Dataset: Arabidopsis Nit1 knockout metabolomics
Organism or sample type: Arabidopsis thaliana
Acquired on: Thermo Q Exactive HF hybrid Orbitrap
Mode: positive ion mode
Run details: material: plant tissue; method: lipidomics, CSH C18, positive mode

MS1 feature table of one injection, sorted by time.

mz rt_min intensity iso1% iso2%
754.5369 4.84 1.9e6 50 -
749.5178 4.84 1.5e6 43 14
883.5384 4.84 1.1e6 65 -
817.6539 4.84 7.1e5 38 -
159.0112 4.84 6.6e5 - -
209.0810 4.84 5.8e5 - -
183.1353 4.84 7.2e5 - -
745.5004 4.86 3.5e6 45 -
723.5183 4.86 4.3e6 39 10
766.5376 4.86 3.1e6 49 8
913.5875 4.86 2.5e6 59 14
908.6316 4.86 2.5e6 56 17
792.5549 4.86 2.1e6 41 -
192.6391 4.86 9.0e5 - -
696.6175 4.86 5.4e5 - -
171.1493 4.86 5.4e5 - -
944.6467 4.86 5.3e5 61 -
192.6447 4.86 5.2e5 - -
613.2664 4.87 2.8e6 41 9
214.0742 4.87 5.2e5 - -
200.0739 4.88 6.7e5 - -
891.5639 4.89 2.9e6 53 19
425.8018 4.89 2.2e6 59 -
604.4949 4.89 1.8e6 41 -
416.3651 4.89 1.1e6 32 -
300.1448 4.89 9.6e5 - -
869.5424 4.89 7.8e5 86 41
695.6134 4.89 7.2e5 - -
576.4978 4.89 6.3e5 - -
603.5353 4.90 4.8e6 52 10
880.5923 4.90 3.7e6 55 15
863.5651 4.90 1.8e6 49 19
791.5293 4.90 1.6e6 - -
816.6509 4.90 1.2e6 - -
429.3731 4.90 1.1e6 - -
885.5479 4.90 8.5e5 50 -
766.6208 4.90 6.7e5 - -
800.6556 4.90 6.5e5 56 -
605.5163 4.90 5.6e5 47 -
206.0895 4.90 7.4e5 - -
214.0777 4.91 1.2e6 - -
187.0577 4.91 5.7e5 - -
279.1521 4.91 5.3e5 - -
765.6187 4.91 1.1e6 - -
771.5155 4.92 4.6e6 49 12
747.6084 4.92 2.6e6 65 24
794.5908 4.92 1.4e6 53 -
813.5495 4.92 1.1e6 45 -
977.6176 4.92 5.8e5 90 -
744.5635 4.93 4.4e6 42 12
808.5939 4.93 3.5e6 49 20
404.7782 4.93 2.3e6 43 -
808.5492 4.93 2.2e6 - -
728.5243 4.93 1.4e6 52 -
572.5253 4.93 1.2e6 33 -
903.5643 4.93 1.1e6 55 24
775.5342 4.93 1.1e6 - -
972.6634 4.93 8.4e5 63 17
764.5323 4.93 5.4e5 - -
752.5462 4.94 1.7e6 28 -
563.5037 4.94 1.6e6 - -
769.5627 4.95 1.5e6 120 -
184.0736 4.97 3.9e6 - -
758.1732 4.97 1.5e6 - -
124.9999 4.97 7.9e5 - -
311.2585 4.98 1.3e6 - -
304.2147 4.99 9.7e5 - -
233.6645 4.99 9.5e5 - -
233.9087 4.99 7.9e5 - -
764.3617 4.99 5.9e5 - -
233.6575 5.00 1.6e6 - -
712.4924 5.00 6.7e5 - -
263.2372 5.01 1.3e6 - -
788.5446 5.02 5.2e6 52 13
383.3677 5.02 1.1e6 - -
594.5170 5.02 1.1e6 - -
573.4882 5.02 5.3e6 43 -
196.1486 5.02 4.7e6 - -
196.3936 5.02 3.8e6 - -
719.5914 5.02 2.6e6 14 -
196.3994 5.02 2.4e6 - -
923.5177 5.02 2.0e6 79 -
800.6553 5.02 1.7e6 55 -
747.6085 5.02 1.6e6 75 -
900.6327 5.02 1.4e6 - -
774.5898 5.02 1.4e6 - -
756.5546 5.02 1.3e6 - -
688.4917 5.02 1.2e6 - -
765.6179 5.02 1.2e6 30 -
309.2428 5.02 1.1e6 - -
608.5257 5.02 1.1e6 - -
556.5303 5.02 7.5e5 - -
783.5737 5.02 6.5e5 - -
196.6498 5.02 5.5e5 - -
192.8920 5.03 1.2e6 - -
404.7784 5.03 1.1e6 54 -
192.6411 5.04 2.5e6 - -
192.6467 5.04 1.5e6 - -
753.5522 5.04 1.4e6 - -
536.1661 5.04 1.1e6 36 -
601.5173 5.04 6.4e5 - -
187.0617 5.04 6.4e5 - -
192.8974 5.04 6.3e5 - -
791.5067 5.05 1.0e6 31 -
261.2216 5.05 7.2e5 - -
784.1893 5.05 5.8e5 - -
754.5381 5.06 1.3e6 54 -
338.2775 5.06 1.2e6 - -
720.5544 5.06 6.9e5 - -
258.0979 5.06 6.2e5 - -
599.5041 5.06 2.4e6 51 -
965.6193 5.06 1.7e6 65 -
199.1448 5.06 1.2e6 - -
792.5739 5.06 9.9e5 - -
825.7470 5.06 7.5e5 - -
199.3957 5.06 6.0e5 - -
840.6119 5.06 5.6e5 - -
909.5384 5.07 3.1e6 70 36
444.4204 5.07 1.0e6 - -
603.5350 5.07 8.5e5 - -
199.1507 5.07 7.3e5 - -
216.0955 5.08 9.4e5 - -
247.1669 5.08 6.2e5 - -
445.4239 5.08 5.3e5 - -
925.5327 5.08 3.6e6 72 36
903.5643 5.08 1.3e6 66 19
214.1018 5.08 1.2e6 - -
156.1133 5.08 7.8e5 - -
214.1055 5.08 5.8e5 - -
615.2456 5.09 9.9e5 61 -
813.5926 5.09 7.3e5 57 -
907.5208 5.09 5.5e5 - -
824.6268 5.10 2.5e6 48 16
324.2171 5.10 2.4e6 22 -
301.1412 5.10 9.0e5 - -
350.2545 5.10 7.9e5 - -
395.3676 5.10 7.3e5 21 -
796.5074 5.10 6.1e5 - -
436.3425 5.10 5.8e5 26 -
242.1209 5.10 5.6e5 - -
779.5682 5.10 5.1e5 - -
744.5544 5.10 3.3e6 43 -
339.2898 5.10 1.8e6 24 -
817.5223 5.10 1.7e6 52 19
509.5048 5.10 1.2e6 36 -
782.5700 5.10 1.1e6 - -
823.6038 5.10 1.1e6 - -
872.6391 5.10 1.0e6 45 -
206.0895 5.10 7.9e5 - -
188.0551 5.10 6.3e5 - -
757.5576 5.10 5.8e5 - -
764.5324 5.10 5.6e5 - -
478.3896 5.10 5.3e5 - -
738.5052 5.11 5.2e6 49 -
131.1625 5.11 1.4e6 - -
413.8018 5.11 1.3e6 47 -
429.3731 5.11 9.7e5 35 -
586.4390 5.11 7.3e5 45 -
924.2702 5.12 9.9e5 83 69
803.6289 5.12 6.1e5 52 -
281.1653 5.12 5.5e5 - -
214.0742 5.13 5.6e5 - -
730.5389 5.14 3.0e6 42 -
179.3782 5.14 2.4e6 - -
179.6290 5.14 5.7e5 - -
732.5544 5.15 5.5e6 39 9
575.5034 5.15 4.4e6 43 5
179.1325 5.15 3.9e6 - -
554.5149 5.15 2.4e6 48 -
179.3832 5.15 1.6e6 - -
717.4520 5.15 1.5e6 - -
922.6445 5.16 9.1e5 55 -
196.1487 5.17 4.2e6 13 -
196.3936 5.17 3.3e6 - -
806.5674 5.18 4.5e6 56 15
196.3994 5.18 2.1e6 - -
184.0735 5.18 1.1e6 - -
895.5226 5.18 6.3e5 - -
160.0758 5.18 5.6e5 - -
233.1123 5.19 7.1e5 - -
840.5871 5.20 5.2e6 55 17
765.6183 5.20 1.8e6 51 -
601.5194 5.20 1.8e6 30 -
764.5223 5.20 1.7e6 57 -
335.2583 5.20 1.7e6 22 -
341.3054 5.20 1.6e6 25 -
747.6094 5.20 9.3e5 - -
185.6314 5.20 9.2e5 - -
393.2792 5.20 8.0e5 - -
868.6436 5.20 7.9e5 - -
643.5309 5.20 7.4e5 59 -
240.1613 5.20 7.3e5 - -
801.6601 5.20 7.1e5 - -
304.2144 5.20 6.3e5 - -
185.6365 5.20 5.5e5 - -
691.5112 5.20 5.3e5 - -
854.6277 5.20 5.3e5 - -
757.5578 5.20 5.2e5 - -
774.5925 5.20 5.0e5 - -
827.5645 5.20 1.6e6 46 -
432.3897 5.20 1.4e6 32 -
165.0912 5.20 1.2e6 - -
894.6219 5.20 9.1e5 - -
478.3897 5.20 5.9e5 - -
580.4939 5.21 8.4e5 43 -
801.5496 5.21 6.4e5 - -
778.5976 5.22 5.8e5 63 -
650.5882 5.22 5.6e5 - -
892.6505 5.22 5.4e5 - -
517.4862 5.22 5.3e5 - -
986.6795 5.22 7.3e5 71 -
885.5543 5.25 4.3e6 70 -
749.5341 5.25 2.3e6 51 -
227.1271 5.25 1.7e6 16 -
836.6375 5.25 8.8e5 52 -
227.3771 5.25 8.5e5 - -
475.3786 5.25 5.6e5 - -
480.5507 5.25 1.3e6 41 -
906.5165 5.27 3.6e6 - -
226.8766 5.27 2.2e6 - -
994.6284 5.27 1.7e6 68 31
226.8838 5.27 1.4e6 40 -
227.1344 5.27 1.1e6 - -
792.5622 5.28 5.8e5 53 -
953.6181 5.28 4.8e6 61 19
948.6621 5.28 3.2e6 60 21
771.5162 5.28 1.9e6 58 -
826.5962 5.28 1.6e6 41 -
921.5059 5.28 5.8e5 - -
484.4519 5.29 9.4e5 31 -
214.0742 5.30 5.9e5 - -
716.5236 5.31 5.5e6 45 10
704.5232 5.31 3.6e6 41 11
690.5083 5.31 1.8e6 - -
953.5334 5.31 1.2e6 79 52
814.5597 5.31 1.0e6 - -
575.5042 5.31 9.3e5 38 -
695.4650 5.31 7.6e5 34 -
794.5669 5.31 6.9e5 52 -
673.4817 5.31 6.3e5 36 -
327.2898 5.31 5.9e5 - -
337.2741 5.31 5.3e5 - -
712.4928 5.31 5.2e5 23 -
905.5803 5.31 2.7e6 52 -
580.4943 5.31 2.5e6 41 -
887.5674 5.31 1.6e6 65 -
185.6313 5.31 1.6e6 - -
601.5187 5.31 1.0e6 46 -
714.5072 5.31 9.5e5 49 -
185.8821 5.31 6.8e5 - -
585.4503 5.31 6.2e5 - -
888.6328 5.32 1.4e6 50 20
185.6367 5.32 1.0e6 - -
747.5768 5.32 7.6e5 - -
187.0578 5.32 6.0e5 - -
606.5101 5.33 3.1e6 45 11
889.5121 5.33 2.8e6 69 36
816.6501 5.33 8.3e5 54 -
436.3425 5.33 6.9e5 - -
611.4652 5.33 6.7e5 35 -
680.5990 5.34 5.0e6 53 12
786.6013 5.34 4.5e6 47 10
751.5336 5.34 2.7e6 44 -
324.2173 5.34 2.6e6 22 -
746.5766 5.34 2.0e6 - -
756.5541 5.34 1.7e6 47 -
812.5807 5.34 1.1e6 44 -
685.5542 5.34 1.0e6 38 -
605.5149 5.34 7.3e5 - -
691.5106 5.34 7.3e5 31 -
930.6886 5.34 5.8e5 56 -
903.5646 5.34 5.6e5 - -
688.4921 5.34 5.4e5 - -
820.5849 5.34 5.4e5 47 -
979.6344 5.34 5.1e5 78 -
769.4883 5.34 5.0e5 64 -
786.5048 5.35 7.6e5 46 -
445.3681 5.36 2.8e6 30 6
406.7940 5.36 1.0e6 54 -
413.2669 5.36 6.1e5 - -
301.1412 5.37 1.7e6 24 -
214.0803 5.38 1.3e6 - -
214.1019 5.38 1.2e6 - -
551.5042 5.38 1.4e6 40 -
484.4520 5.38 1.1e6 35 -
131.1625 5.39 1.4e6 - -
512.4836 5.39 5.6e5 - -
815.5658 5.40 2.5e6 49 17
669.5591 5.40 2.2e6 46 13
236.1679 5.40 2.1e6 - -
423.3990 5.40 1.5e6 26 -
800.6555 5.40 1.4e6 59 18
692.6367 5.40 1.3e6 54 13
567.4205 5.40 1.2e6 46 -
478.3901 5.40 7.9e5 - -
740.5483 5.40 6.9e5 52 -
209.0811 5.40 6.3e5 - -
191.0705 5.40 5.2e5 - -
660.5583 5.41 3.7e6 44 10
522.5979 5.41 3.3e6 43 7
810.6093 5.41 3.0e6 52 -
615.4991 5.41 2.6e6 47 12
664.6034 5.41 2.3e6 47 12
538.5199 5.41 1.6e6 44 -
745.5933 5.41 1.3e6 - -
659.5365 5.41 1.1e6 - -
653.4546 5.41 8.9e5 49 -
158.1284 5.41 7.9e5 - -
691.6152 5.41 5.3e5 - -
335.2582 5.41 5.2e5 - -
158.1325 5.41 5.1e5 - -
784.5482 5.41 5.4e6 50 -
788.6257 5.41 3.9e6 51 20
597.4885 5.41 8.2e5 37 -
626.5724 5.41 7.0e5 38 -
773.5327 5.44 2.0e6 44 11
786.5561 5.44 9.2e5 - -
506.4205 5.44 6.1e5 - -
190.1430 5.44 4.8e6 - -
190.1486 5.44 3.2e6 - -
190.3937 5.44 2.4e6 - -
489.3944 5.44 2.3e6 35 -
577.5198 5.44 2.0e6 37 -
190.3993 5.44 1.4e6 - -
184.0735 5.44 8.6e5 - -
755.5679 5.44 5.9e5 - -
190.6445 5.44 5.1e5 - -
339.2898 5.45 4.8e6 25 -
593.5146 5.45 3.2e6 43 18
800.6220 5.45 2.4e6 48 -
311.2583 5.45 2.0e6 20 -
814.6405 5.45 1.3e6 57 -
304.2126 5.45 6.2e5 - -
193.1449 5.46 1.0e6 - -
193.1506 5.46 5.9e5 - -
263.2372 5.46 9.6e5 12 -
508.5458 5.46 6.0e5 30 -
942.6215 5.47 4.5e6 32 10
756.5543 5.48 1.3e6 - -
793.5235 5.48 9.5e5 44 -
512.4832 5.49 3.3e6 41 -
477.4461 5.49 8.0e5 42 -
1194.8192 5.50 4.4e6 78 32
191.0705 5.50 5.2e5 - -
809.5876 5.50 1.2e6 23 -
814.6010 5.50 8.3e5 57 19
854.5904 5.50 6.8e5 50 -
436.3425 5.50 5.5e5 - -
556.5307 5.51 3.6e6 37 8
578.5126 5.51 6.6e5 22 -
594.5100 5.53 1.8e6 44 4
929.5048 5.53 1.6e6 85 41
619.5301 5.53 7.3e5 52 -
800.6565 5.53 5.5e5 53 -
906.5169 5.53 5.1e5 - -
840.6564 5.54 5.9e5 68 -
478.3899 5.54 5.4e5 36 -
214.1015 5.55 1.1e6 - -
740.5474 5.56 4.5e6 51 13
552.4330 5.56 1.4e6 53 17
123.6391 5.56 6.1e5 - -
772.7187 5.56 5.4e5 66 -
905.5802 5.57 4.6e6 66 20
876.5715 5.57 6.3e5 49 -
797.5918 5.58 1.8e6 92 -
809.0849 5.58 1.5e6 28 -
196.6469 5.59 5.1e6 13 -
196.6527 5.59 3.3e6 13 -
196.8976 5.59 2.5e6 - -
196.9035 5.59 1.5e6 - -
184.0736 5.59 8.4e5 - -
816.5759 5.60 5.0e6 46 13
337.2741 5.60 6.7e5 - -
214.1020 5.60 1.3e6 - -
233.1123 5.60 6.9e5 - -
603.5352 5.61 6.7e5 47 -
680.5991 5.62 1.5e6 42 -
341.3056 5.62 9.3e5 16 -
350.2547 5.62 7.3e5 - -
902.6491 5.62 2.4e6 59 22
740.5206 5.62 1.3e6 43 -
834.5998 5.62 8.3e5 - -
209.0811 5.62 5.6e5 - -
611.5560 5.66 5.1e6 46 11
805.6119 5.66 2.3e6 57 19
236.1679 5.66 1.9e6 - -
619.5305 5.66 1.9e6 39 17
414.3735 5.66 1.6e6 28 -
187.0619 5.66 1.0e6 - -
627.5513 5.66 9.0e5 46 -
828.6888 5.66 8.5e5 61 22
819.5397 5.66 7.9e5 53 22
413.2667 5.66 7.5e5 - -
610.1850 5.66 7.4e5 63 35
765.6188 5.66 7.4e5 35 -
436.3427 5.66 7.2e5 - -
998.2897 5.66 6.8e5 88 88
826.6403 5.66 6.7e5 45 -
692.6367 5.66 6.6e5 - -
582.5103 5.66 6.1e5 58 -
